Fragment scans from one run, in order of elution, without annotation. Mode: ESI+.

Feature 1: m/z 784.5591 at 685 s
409.267 40
447.298 33
467.308 30
555.361 38
563.380 32
686.810 37
687.142 41
706.152 37
706.816 33
720.831 62
721.161 39
721.494 53
735.498 100
735.827 97
736.176 74
739.497 29
739.757 29
764.848 39
769.535 30
769.857 35
781.168 32
781.539 39

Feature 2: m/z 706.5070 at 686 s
117.095 18
380.248 19
409.269 34
438.290 28
447.294 23
467.313 36
467.809 16
496.331 22
505.338 22
554.372 15
563.366 15
621.417 21
679.459 24
686.805 33
687.136 43
687.470 31
687.805 16
702.974 56
703.226 93
703.476 100
703.726 49
703.978 21

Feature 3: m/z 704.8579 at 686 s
117.096 11
313.204 11
380.249 12
389.253 13
409.266 19
438.288 24
447.289 20
467.308 25
496.331 16
505.337 12
525.353 13
563.371 10
621.414 18
679.457 16
686.806 16
687.134 13
701.476 26
701.816 41
702.147 27
702.482 10
702.973 68
703.225 100

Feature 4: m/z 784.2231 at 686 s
87.048 76
157.117 44
410.767 46
449.280 41
467.809 39
497.324 44
504.337 44
526.339 61
533.343 60
706.146 78
706.484 100
706.828 70
707.139 46
720.824 82
721.165 48
735.505 83
735.839 54
736.174 70
769.511 58
769.847 70
780.850 42
782.554 49

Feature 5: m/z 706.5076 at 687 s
175.137 23
380.248 37
389.250 22
409.268 37
438.289 48
438.793 25
447.297 33
467.311 50
496.331 35
496.834 26
505.336 24
525.352 27
563.374 24
621.417 34
679.461 38
686.805 34
687.134 28
702.974 44
703.223 80
703.476 100
703.724 41
703.977 31

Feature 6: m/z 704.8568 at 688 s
117.095 16
380.249 23
389.247 22
409.267 28
409.769 17
438.287 30
438.791 16
447.294 36
467.308 31
467.812 17
496.331 39
505.332 37
525.349 18
563.374 24
583.394 18
621.418 21
679.465 28
701.476 26
701.810 28
702.138 28
702.972 76
703.223 100

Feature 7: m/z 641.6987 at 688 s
163.004 80
389.246 64
424.281 76
430.281 58
489.325 66
511.335 56
540.364 84
603.417 52
638.198 84
638.442 100
638.673 56
638.772 60
639.426 59

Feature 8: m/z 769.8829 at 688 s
226.952 35
389.251 30
395.251 21
409.272 25
438.286 28
446.281 28
447.295 21
460.297 22
467.311 26
475.314 27
504.322 33
511.337 23
562.870 25
569.874 22
706.150 33
706.481 58
706.818 40
720.831 79
721.160 100
721.489 59
722.167 22
750.513 28

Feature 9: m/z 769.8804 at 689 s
99.087 21
186.129 24
226.956 34
408.260 21
417.263 27
446.287 24
453.295 21
475.310 19
504.336 21
504.836 21
554.367 21
563.379 33
591.397 32
637.413 19
706.484 51
720.828 100
721.166 93
721.498 46
721.829 34
722.166 22
750.182 19
750.764 23

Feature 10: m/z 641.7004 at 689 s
489.328 54
591.393 54
638.437 72
638.765 100
639.405 66

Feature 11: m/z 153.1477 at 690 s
96.085 89
98.088 54
109.091 43
111.097 57
125.113 100
151.127 54

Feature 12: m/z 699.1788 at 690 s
117.096 57
186.129 29
313.199 35
351.230 46
371.242 34
380.250 65
380.752 37
389.253 54
409.272 68
409.777 31
438.292 94
438.790 30
447.295 63
467.313 100
467.814 45
496.335 61
496.835 35
505.336 37
525.353 57
525.856 29
554.376 40
679.463 31

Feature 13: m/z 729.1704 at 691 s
706.156 81
706.487 100
706.821 59
707.158 31
707.493 11
711.233 5
725.495 5

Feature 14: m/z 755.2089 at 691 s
157.124 27
226.957 22
419.265 20
424.270 20
431.281 17
438.284 17
467.306 18
525.855 19
706.154 63
706.485 92
706.824 100
707.160 41
710.971 28
735.499 43
735.834 41
736.506 19
739.508 29
739.758 26
751.515 31
753.015 20
753.179 19
753.515 30

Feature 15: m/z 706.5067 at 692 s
117.095 57
380.249 69
389.253 53
409.268 88
409.774 45
438.289 100
447.293 70
467.311 100
467.808 64
496.333 81
505.337 60
525.351 61
525.854 51
554.373 50
563.378 45
621.417 55
679.461 73
703.224 59
703.475 89

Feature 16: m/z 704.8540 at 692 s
351.229 31
380.246 40
389.251 48
409.271 80
409.771 34
438.290 80
438.793 43
447.295 61
467.312 52
467.810 41
496.333 53
505.338 39
525.355 48
525.852 38
554.377 31
563.377 54
621.419 47
679.458 60
680.464 30
689.209 36
702.975 71
703.226 100

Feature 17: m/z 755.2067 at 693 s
216.931 16
366.233 30
395.258 29
424.775 28
453.795 18
482.320 16
496.335 20
511.340 17
540.356 19
563.387 19
706.154 95
706.488 100
706.814 99
707.148 25
709.463 19
711.215 22
735.502 30
735.993 22
739.504 18
751.521 24
753.283 29
753.538 17

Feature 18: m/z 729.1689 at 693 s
706.151 85
706.486 100
706.820 70
707.154 30
707.489 13
707.830 4
725.500 8
725.832 6

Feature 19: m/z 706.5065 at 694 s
117.095 38
380.247 40
389.253 53
409.270 86
409.773 34
438.289 100
438.789 35
447.295 54
467.312 63
467.812 35
496.332 57
505.336 53
525.353 37
525.852 35
554.374 35
621.418 46
679.461 65
703.229 41
703.478 41
703.728 34

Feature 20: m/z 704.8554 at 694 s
117.094 40
175.135 45
351.227 47
380.248 52
389.251 60
409.269 88
409.772 46
438.291 92
438.789 39
447.293 87
467.312 100
467.813 42
496.333 69
496.834 47
505.337 46
525.350 77
554.375 39
563.380 72
621.415 57
679.461 72
702.977 56
703.229 99

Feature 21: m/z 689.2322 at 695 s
117.097 9
137.110 9
176.138 7
255.160 6
467.306 5
505.329 12
533.341 6
606.385 6
609.389 6
621.429 6
653.426 6
670.195 10
670.458 6
686.481 7
686.804 53
687.143 100
687.475 50

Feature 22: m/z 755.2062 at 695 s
186.127 19
395.254 17
409.273 19
424.264 20
424.769 16
438.288 15
447.293 18
453.299 20
477.303 16
482.820 24
496.332 23
525.350 23
540.357 26
651.437 19
679.458 18
706.156 68
706.488 100
706.823 48
707.158 25
709.476 17
737.500 21
753.515 16

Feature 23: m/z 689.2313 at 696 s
99.084 7
108.089 10
117.096 14
133.091 8
157.124 9
175.138 15
226.957 7
438.300 9
489.318 7
505.322 13
669.961 11
670.455 10
678.206 7
679.461 9
685.453 7
685.725 16
685.944 11
686.214 8
686.471 9
686.801 76
687.136 100
687.473 59

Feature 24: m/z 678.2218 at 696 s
133.086 22
381.735 20
401.922 25
409.775 33
438.291 30
438.788 22
439.285 22
446.293 26
453.290 23
468.309 24
483.306 24
635.935 24
642.464 21
663.446 30
674.694 52
674.949 100
675.200 67
675.455 42
676.414 22

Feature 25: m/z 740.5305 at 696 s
108.090 16
132.106 39
175.135 18
380.253 24
389.249 26
438.288 19
460.296 28
505.341 19
621.419 17
679.464 17
706.153 20
706.479 19
720.826 98
721.163 100
721.501 79
721.834 37
722.730 17
737.000 24
737.493 25
738.502 24
738.765 18
739.005 27

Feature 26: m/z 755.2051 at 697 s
99.085 21
117.095 36
389.254 30
424.274 41
453.293 23
467.313 26
477.305 21
482.317 28
482.821 22
496.334 29
511.334 20
518.843 21
540.356 23
554.376 34
569.375 24
706.149 38
706.487 100
706.820 74
709.467 28
737.501 27
740.248 22
753.502 22

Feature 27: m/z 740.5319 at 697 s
99.084 27
132.106 36
157.127 24
175.139 26
179.122 26
433.274 33
447.290 30
467.312 36
496.336 29
505.335 34
518.343 27
699.967 26
720.828 69
721.163 100
721.492 37
722.224 34
724.490 39
736.741 37
736.989 40
737.252 35
737.500 82
738.506 46

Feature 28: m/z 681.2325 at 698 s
677.716 5
677.954 53
678.204 100
678.454 75
678.704 45
678.957 21
679.207 11
679.453 11

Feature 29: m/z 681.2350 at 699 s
666.945 5
677.713 5
677.953 50
678.203 100
678.456 79
678.708 41
678.954 23
679.210 10
679.457 8

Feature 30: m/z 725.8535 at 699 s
467.311 6
706.149 100
706.487 98
706.741 4
706.818 61
707.159 30
707.493 14
710.972 4
722.166 5
722.230 11
722.481 7
722.730 6
722.967 4
724.246 5

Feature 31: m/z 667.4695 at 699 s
226.954 39
431.286 17
438.275 23
446.296 28
453.799 18
526.860 17
533.344 21
652.440 25
663.691 22
663.943 29
664.192 47
664.431 52
664.913 19
665.442 50
665.954 100

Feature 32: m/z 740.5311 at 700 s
175.135 27
402.263 37
409.273 29
431.282 35
438.292 36
447.295 37
460.311 35
467.314 29
491.319 29
496.336 42
525.350 31
547.363 29
607.412 26
720.826 34
723.491 27
725.488 27
736.741 45
736.991 100
737.244 45
737.505 93
738.505 32
738.907 28

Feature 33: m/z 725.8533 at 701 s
117.094 5
313.203 5
342.224 6
380.244 5
389.251 6
438.286 7
467.317 7
496.329 7
496.832 6
525.351 8
554.384 5
679.470 6
706.155 87
706.488 100
706.736 5
706.819 57
707.155 25
707.491 9
711.232 7
722.227 6
722.471 7
722.726 7

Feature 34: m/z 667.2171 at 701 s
158.966 30
226.952 69
405.255 29
482.317 23
496.336 34
518.332 28
533.353 31
575.382 22
634.442 25
663.432 40
663.689 56
663.941 59
664.106 23
664.198 40
664.443 79
664.955 27
665.450 100

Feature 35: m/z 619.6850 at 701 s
540.007 58
617.429 47
617.461 100

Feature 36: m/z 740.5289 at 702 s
117.096 37
402.770 35
409.269 70
431.283 37
438.289 57
447.302 50
460.301 57
467.309 52
489.320 44
491.321 32
496.335 39
496.835 33
518.346 37
525.354 41
554.370 35
607.406 29
725.488 39
736.734 70
736.993 100
737.242 72
737.496 80
738.501 53

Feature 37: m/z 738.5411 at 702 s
117.096 24
380.253 20
431.282 26
431.783 22
433.276 20
438.791 21
447.299 21
467.311 35
489.330 20
505.333 18
518.344 19
665.451 18
679.470 18
735.501 38
735.760 29
735.841 45
736.005 38
736.157 18
736.258 36
736.491 92
736.742 100
736.993 94

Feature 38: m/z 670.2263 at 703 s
655.941 4
666.950 55
667.199 100
667.449 82
667.700 57
667.951 25
668.205 9

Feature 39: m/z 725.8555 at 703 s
117.095 38
380.255 27
389.252 29
409.267 49
409.771 34
438.296 48
438.793 36
447.294 44
467.310 82
467.809 29
496.329 48
496.835 33
505.337 35
525.352 48
554.366 30
621.426 43
679.463 36
706.152 76
706.487 100
706.820 58
707.159 64
722.493 29

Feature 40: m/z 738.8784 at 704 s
402.263 16
409.270 17
431.281 19
438.286 23
438.793 15
447.296 15
489.324 14
496.333 15
518.344 15
518.849 16
525.353 15
665.448 16
724.477 16
725.474 16
725.736 15
735.256 13
735.505 27
736.254 20
736.487 46
736.741 100
736.992 100
737.246 65

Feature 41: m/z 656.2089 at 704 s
158.970 62
226.956 45
468.302 48
533.362 47
606.397 65
652.685 100
652.942 72
653.444 44

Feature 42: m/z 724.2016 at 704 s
313.207 25
380.250 43
389.253 36
409.269 60
438.292 74
447.295 54
467.310 75
467.809 69
496.336 58
496.837 41
505.331 27
525.356 43
554.376 33
563.373 34
583.392 24
621.418 26
679.462 35
706.155 43
706.475 44
720.827 63
721.161 100
721.489 84

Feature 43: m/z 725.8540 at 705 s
117.097 40
186.128 31
351.229 32
380.249 43
389.254 55
409.271 86
409.776 36
438.291 85
447.296 71
467.312 100
467.818 42
496.334 81
496.839 33
505.338 45
525.355 57
554.378 38
563.383 38
621.421 47
679.460 66
706.156 73
706.492 95
706.825 48

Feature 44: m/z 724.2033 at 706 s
117.095 45
351.231 38
380.248 36
389.250 42
409.271 100
438.294 89
447.295 53
467.311 54
467.817 36
496.337 59
505.336 42
525.359 58
554.367 36
563.376 44
583.398 38
621.419 54
679.461 46
706.485 51
720.824 39
721.156 44
721.500 74
722.487 45

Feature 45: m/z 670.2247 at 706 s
666.710 4
666.950 49
667.200 100
667.450 62
667.700 43
667.951 19
668.206 6

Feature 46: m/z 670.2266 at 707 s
226.958 4
655.947 5
656.197 7
666.712 5
666.950 54
667.202 100
667.453 70
667.702 39
667.957 21
668.202 10
668.461 4

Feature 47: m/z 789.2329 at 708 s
417.264 37
725.510 73
725.836 93
726.175 49
740.173 57
740.510 100
740.852 71
741.181 43

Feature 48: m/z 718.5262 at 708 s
117.096 45
313.201 23
380.250 42
389.258 31
409.273 68
409.773 30
438.293 72
438.787 29
447.297 43
467.314 57
467.815 28
496.332 72
496.835 26
497.335 25
505.340 41
525.354 38
525.855 25
583.398 26
714.737 26
714.984 100
715.236 46
715.490 34

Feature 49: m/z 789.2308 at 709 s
226.956 36
380.249 32
431.276 33
438.293 31
446.290 48
460.309 48
505.334 41
525.350 33
725.511 97
725.832 76
726.177 66
740.518 78
740.847 100
741.177 44
787.533 43

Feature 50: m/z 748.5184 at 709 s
725.502 70
725.837 100
726.171 55
726.505 28
726.842 11
727.186 5

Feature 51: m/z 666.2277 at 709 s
90.981 28
158.969 32
170.033 24
226.959 54
438.290 29
438.796 27
467.312 39
482.816 26
497.335 25
525.354 40
525.861 23
635.072 23
662.944 38
663.186 26
663.444 100
663.958 50
664.429 66

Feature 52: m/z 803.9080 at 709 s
226.954 57
497.331 40
525.360 43
725.492 72
725.831 100
726.171 85
726.492 80
774.209 43
797.529 37

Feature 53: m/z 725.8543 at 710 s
117.095 48
186.129 36
351.230 34
389.255 46
409.270 71
409.771 33
438.292 88
438.794 41
447.293 62
467.311 100
467.810 43
496.334 76
505.337 48
525.355 78
554.372 48
554.873 37
563.377 35
621.416 34
679.460 35

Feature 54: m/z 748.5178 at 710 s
725.499 76
725.834 100
726.169 60
726.502 28
726.834 12
727.169 7
744.837 4

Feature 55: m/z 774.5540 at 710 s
99.085 23
175.137 16
226.956 25
395.247 17
482.311 23
725.498 100
725.832 98
726.045 16
726.165 61
726.500 31
754.845 19
755.191 15
755.855 17
771.524 29
772.275 38
772.526 29
772.780 20

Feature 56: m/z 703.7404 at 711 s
226.953 35
389.252 43
525.853 42
562.373 38
583.389 38
700.218 88
700.469 100
700.956 55
701.800 35
701.839 42

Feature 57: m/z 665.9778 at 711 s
117.095 27
158.968 39
226.954 45
409.272 33
417.271 45
467.314 28
496.841 25
625.381 31
645.442 27
663.449 100
664.435 50

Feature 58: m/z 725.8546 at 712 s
117.094 40
380.246 61
389.252 45
409.265 68
409.769 42
438.289 100
438.791 34
447.295 67
467.311 76
467.810 40
496.331 57
505.333 35
525.355 46
554.369 39
621.416 46
679.460 57

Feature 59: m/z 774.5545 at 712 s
424.274 8
482.315 9
540.350 11
723.154 8
725.495 90
725.830 100
726.170 34
726.500 28
726.835 16
727.162 11
737.239 13
737.500 8
755.183 12
772.019 10
772.524 18
772.771 10
772.840 8

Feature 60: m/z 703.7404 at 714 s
133.086 51
226.956 100
380.249 49
700.471 80
701.955 69

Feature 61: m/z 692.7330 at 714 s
555.866 33
650.422 34
678.202 67
678.454 48
689.211 100
689.448 32
689.960 33
690.021 29
690.500 51

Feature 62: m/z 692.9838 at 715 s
562.880 39
656.189 59
656.689 39
677.953 40
679.454 63
681.451 50
681.712 49
689.475 100
689.698 43
691.211 44
691.451 70

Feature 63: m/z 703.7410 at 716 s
226.955 100
490.313 42
585.369 35
692.454 36
699.979 30
700.217 31
700.714 35
702.132 30

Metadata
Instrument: impact
Run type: pooled QC
Method: LC-MS C18 positive ESI, maXis Impact
